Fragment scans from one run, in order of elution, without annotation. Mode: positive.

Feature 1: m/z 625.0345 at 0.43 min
393.9707:3.0
455.9863:3.3
475.9910:3.3
477.9904:6.2
540.0040:14.1
541.0080:3.6
558.0172:4.9
622.0287:100.0
623.0311:35.1

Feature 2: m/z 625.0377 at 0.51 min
393.9713:3.5
475.9953:3.0
477.9904:6.2
540.0069:15.9
541.0072:4.8
558.0170:5.8
622.0291:100.0
623.0317:33.3

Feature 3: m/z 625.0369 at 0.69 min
393.9731:3.5
455.9894:3.6
475.9927:3.7
477.9879:4.8
540.0054:14.2
541.0065:3.8
558.0186:3.6
622.0283:100.0
623.0319:34.1

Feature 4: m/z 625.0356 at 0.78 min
393.9723:3.6
455.9852:3.2
475.9938:4.1
477.9886:5.2
540.0058:15.3
541.0085:4.0
558.0161:5.1
622.0289:100.0
623.0314:32.7

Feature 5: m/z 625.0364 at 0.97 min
393.9694:4.6
455.9916:3.1
475.9924:3.6
477.9885:8.1
540.0071:14.8
541.0073:3.8
558.0165:4.1
622.0293:100.0
623.0322:34.4

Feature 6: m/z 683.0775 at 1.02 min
413.9707:3.0
540.0126:10.5
622.0294:100.0
623.0314:22.5
624.0197:4.1

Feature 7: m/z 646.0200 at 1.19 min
141.0718:5.7
175.0321:5.6
196.0322:6.4
275.9724:6.5
411.8647:5.3
440.9547:5.9
460.8486:6.3
462.9890:8.0
468.9066:5.5
470.9912:5.7
480.0685:6.0
511.8967:5.3
519.7786:5.6
539.8268:6.2
622.0419:10.5
644.0073:100.0
644.2249:6.4

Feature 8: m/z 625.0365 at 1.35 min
475.9935:4.3
477.9893:5.7
540.0052:14.0
541.0115:3.4
558.0186:4.8
622.0299:100.0
623.0320:34.8

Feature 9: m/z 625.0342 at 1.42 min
393.9693:4.5
455.9883:3.3
475.9933:4.5
477.9894:6.8
540.0065:14.4
541.0063:3.7
558.0159:6.2
622.0286:100.0
623.0328:31.2

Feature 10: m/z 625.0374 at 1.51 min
393.9675:3.3
455.9880:3.1
475.9931:3.7
477.9911:4.8
540.0048:13.2
541.0096:4.7
558.0131:3.7
622.0278:100.0
623.0305:35.1

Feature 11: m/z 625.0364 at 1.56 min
393.9708:4.9
455.9875:3.1
475.9948:4.3
477.9881:6.6
540.0058:13.6
541.0107:4.2
558.0179:5.0
622.0289:100.0
623.0311:35.3

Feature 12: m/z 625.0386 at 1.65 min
393.9706:3.9
475.9940:4.4
477.9897:5.5
540.0060:14.3
541.0089:3.4
558.0179:4.6
622.0289:100.0
623.0323:32.0

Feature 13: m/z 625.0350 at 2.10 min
393.9695:3.6
475.9932:4.0
477.9887:5.5
540.0067:14.3
541.0107:3.6
558.0169:5.4
622.0292:100.0
623.0320:31.7

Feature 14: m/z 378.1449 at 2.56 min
131.0019:7.2
134.9752:9.0
140.0649:9.6
175.0383:7.9
189.9740:7.2
206.9782:7.6
207.9877:7.6
212.9714:8.6
219.0198:7.3
261.1272:31.0
264.9922:9.8
289.9409:9.0
290.0938:10.9
319.1374:100.0
320.1418:39.1
331.1338:15.8
336.9689:8.4
348.8290:7.2
378.1501:33.0

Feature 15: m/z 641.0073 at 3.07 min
129.0662:61.4
147.9984:69.0
189.0115:53.2
396.9825:62.6
416.8573:62.6
418.9892:48.7
488.8087:55.1
493.8079:62.0
518.0121:100.0
563.9969:75.9
602.0104:74.1
628.4474:50.6

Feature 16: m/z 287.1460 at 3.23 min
127.0085:3.3
215.1260:100.0
216.1278:27.9
228.0613:3.0
236.0260:3.0
246.9582:3.5
269.1093:4.1
285.1257:4.6
287.1460:92.3

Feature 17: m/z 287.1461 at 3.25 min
119.0881:5.4
121.0642:4.8
130.1062:4.0
135.0144:4.7
137.0133:4.6
146.0390:3.3
146.1148:3.4
151.0929:4.0
167.0267:6.6
178.0438:3.8
179.0064:3.8
184.9454:3.6
193.9968:3.4
194.0351:4.2
201.0303:4.9
201.9884:3.5
202.9858:3.7
207.0115:4.0
215.1260:100.0
216.1246:11.8
221.8838:5.5
234.9773:4.2
269.0058:3.3
287.1465:88.0

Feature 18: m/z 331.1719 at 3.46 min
102.0574:3.4
111.0451:3.4
133.0798:3.1
146.0454:6.3
149.0482:3.5
149.0644:4.4
150.0632:3.5
162.0684:3.9
164.1417:3.5
169.0317:5.3
198.0252:3.5
203.0317:3.6
211.0645:3.0
215.0627:3.9
219.0425:5.3
224.9363:4.7
226.9340:5.0
230.0981:5.4
263.1401:4.1
273.1288:3.4
273.1679:28.4
289.2241:3.9
329.1505:6.7
331.1704:100.0

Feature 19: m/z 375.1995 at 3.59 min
113.9864:5.1
130.9975:4.8
149.0140:3.5
152.0833:3.8
161.0181:6.1
169.0324:6.5
177.1427:4.4
180.9775:3.6
188.9155:4.3
202.0442:4.2
203.9956:3.8
204.9112:4.9
214.0792:4.2
229.9322:3.9
231.8559:3.9
240.9350:3.8
247.0983:3.9
251.1523:5.2
254.9263:3.5
259.1488:4.1
266.0335:3.6
273.1637:6.4
285.9646:4.7
317.1550:3.9
317.1884:8.4
319.3382:4.6
359.2342:3.7
375.1987:100.0

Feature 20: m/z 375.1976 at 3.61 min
98.9803:4.6
116.9614:4.0
135.0025:4.8
146.0487:4.4
149.0455:4.0
167.0225:3.5
186.0152:3.1
190.0555:3.0
197.1023:3.3
206.9657:3.1
212.0443:3.8
229.0112:3.8
229.9247:3.4
236.9647:3.2
245.0743:3.9
259.1564:5.5
271.9873:4.4
273.1765:3.3
285.9226:5.2
290.1341:3.3
295.3242:4.7
303.1789:6.3
315.1086:3.8
317.1949:42.1
318.2037:5.8
331.9516:4.6
359.0856:3.4
375.1989:100.0

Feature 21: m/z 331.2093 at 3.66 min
84.0451:4.6
105.0346:12.0
125.0778:3.1
148.0582:5.7
149.0574:6.4
156.1372:4.3
164.0422:4.3
206.0141:3.2
208.0886:3.2
221.0936:3.3
223.1308:3.4
228.9951:2.9
229.0752:3.4
274.1764:2.9
320.1674:2.9
329.2045:2.9
331.2093:100.0

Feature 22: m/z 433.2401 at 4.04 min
124.1216:4.6
179.0565:5.4
201.0257:3.2
215.1793:3.0
232.1357:5.2
240.9744:4.1
242.0965:4.0
242.9056:4.4
253.1735:3.9
262.9655:3.6
313.0214:3.4
317.1591:4.4
331.2149:4.3
337.9422:3.2
340.1012:3.3
353.0634:3.2
360.7473:3.3
361.2113:4.6
375.1959:4.5
375.2364:20.3
385.0050:3.4
431.2611:6.8
433.2408:100.0

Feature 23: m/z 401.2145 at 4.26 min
87.0480:4.1
107.0492:3.1
131.0035:3.8
157.9787:3.1
159.1098:3.2
202.0305:3.2
210.0078:3.7
219.0354:6.4
235.0121:5.7
238.9607:3.7
239.0084:3.1
239.0420:3.4
242.9893:3.5
247.0001:3.5
261.9443:3.3
266.9655:3.3
280.9865:3.1
290.9317:4.8
291.9460:3.7
300.9372:4.1
317.9687:3.4
329.1929:100.0
330.1983:16.1
331.2067:41.0
332.2128:4.6
352.0284:3.4
401.2133:19.9

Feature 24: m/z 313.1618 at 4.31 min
83.9746:7.8
84.0798:4.6
95.0175:7.7
105.0337:5.6
112.9877:4.8
123.1138:4.9
132.0420:4.8
149.0146:10.3
149.0600:12.1
155.0136:5.7
167.0191:5.6
175.0373:5.7
197.0470:7.0
198.9455:7.6
202.1100:5.0
209.0909:6.0
216.8920:6.8
221.0506:4.7
232.9788:5.1
237.9616:6.0
241.1086:5.1
247.0934:5.8
255.1561:26.6
255.2436:5.9
256.1590:9.5
260.8818:5.0
266.0708:5.3
271.1199:14.7
285.0615:5.9
294.1115:6.3
313.1607:100.0

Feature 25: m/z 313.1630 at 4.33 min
105.0339:16.9
134.1135:7.4
140.9639:10.3
145.0474:6.6
148.1088:7.1
158.0119:6.4
183.1224:6.1
189.0366:7.2
194.9487:14.4
208.9765:7.1
214.9885:5.7
216.1255:7.3
226.9842:5.5
235.0157:6.2
239.0306:5.5
249.0158:5.6
250.0449:6.0
255.1545:28.9
271.1145:11.3
306.3693:7.0
313.1614:100.0

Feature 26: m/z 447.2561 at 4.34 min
96.9938:1.4
131.9725:1.3
136.0843:1.1
146.9408:1.1
185.0144:1.1
239.8098:1.6
252.9528:1.4
262.9716:1.1
268.8419:1.2
273.1644:1.6
274.9821:1.2
280.0167:1.3
291.0242:1.3
291.9430:1.1
297.8733:1.2
310.9480:1.1
313.1903:1.1
318.9309:1.1
321.0375:1.3
331.2052:2.6
333.9409:1.1
346.9504:1.2
371.2423:2.2
375.2225:1.2
389.2515:35.0
390.2168:2.6
390.2519:3.8
391.2582:1.8
443.1828:1.3
447.2558:100.0

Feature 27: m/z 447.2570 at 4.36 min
100.9948:2.1
154.0889:1.9
155.0302:1.6
167.0231:1.8
174.0191:1.6
179.0228:2.2
184.1718:1.9
203.0762:2.6
206.0378:1.8
215.0943:1.8
215.1706:1.7
216.0431:2.6
217.0224:1.7
226.9194:1.7
239.0565:1.5
241.9096:1.7
247.0840:1.9
248.0022:1.8
276.8490:1.6
280.0252:1.4
282.9556:1.6
294.9618:1.8
298.9427:1.8
331.2154:5.2
332.1682:1.6
343.1908:1.5
367.8767:1.6
373.2115:2.0
389.2485:23.4
390.2525:5.8
445.0637:1.7
445.2886:2.1
447.2567:100.0

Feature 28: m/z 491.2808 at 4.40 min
133.0870:2.7
160.9803:3.4
161.0895:2.3
172.0368:3.0
175.0306:3.7
188.1055:2.3
204.9362:2.8
223.0804:2.7
272.0145:2.9
304.9985:3.7
313.2086:2.7
317.9510:2.8
332.9824:2.2
337.0081:2.3
341.2339:2.5
343.0312:2.4
358.9567:3.0
375.1917:2.9
389.0244:2.6
389.2556:2.4
419.2693:2.9
433.2753:11.1
434.2744:2.7
491.2833:100.0

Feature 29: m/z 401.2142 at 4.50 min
125.9927:2.7
131.9709:4.8
134.0183:2.5
170.0592:2.7
225.0611:3.0
226.9068:3.1
226.9387:2.4
228.9706:2.8
233.9321:2.7
238.8822:2.8
250.9708:2.7
258.0775:3.0
262.9281:3.6
267.0704:3.0
269.0882:4.9
281.9974:3.1
297.1707:2.7
301.1595:4.1
306.9737:3.2
316.9852:2.6
327.1767:2.7
343.2085:30.7
344.2191:5.6
345.2095:3.3
349.9788:2.9
355.9446:2.4
359.1674:15.0
360.1767:2.4
360.9774:3.6
375.0581:3.4
401.2133:100.0

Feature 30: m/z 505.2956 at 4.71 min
132.0638:1.5
162.9061:1.3
212.0972:1.5
229.0900:1.3
269.0529:1.3
273.1327:2.1
273.1630:1.3
289.9176:1.3
291.0381:1.4
329.9483:1.4
331.1739:2.5
331.2116:3.6
331.9977:1.7
332.1616:1.9
344.9582:1.9
345.0152:2.2
354.9528:1.4
364.4489:1.5
366.9661:1.4
367.0815:1.6
371.2463:3.3
377.0158:1.3
378.8460:1.5
379.9591:1.3
389.2095:1.3
389.2444:2.1
396.0155:1.4
397.0235:1.3
397.0847:1.7
433.1274:1.5
441.8950:1.7
447.2911:34.7
448.2474:1.4
448.2921:3.6
461.0045:1.6
505.2966:100.0

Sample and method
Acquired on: impact
Sample: method: C18 RP-UHPLC, Bruker Maxis Impact, positive ESI; run type: blank
Dataset: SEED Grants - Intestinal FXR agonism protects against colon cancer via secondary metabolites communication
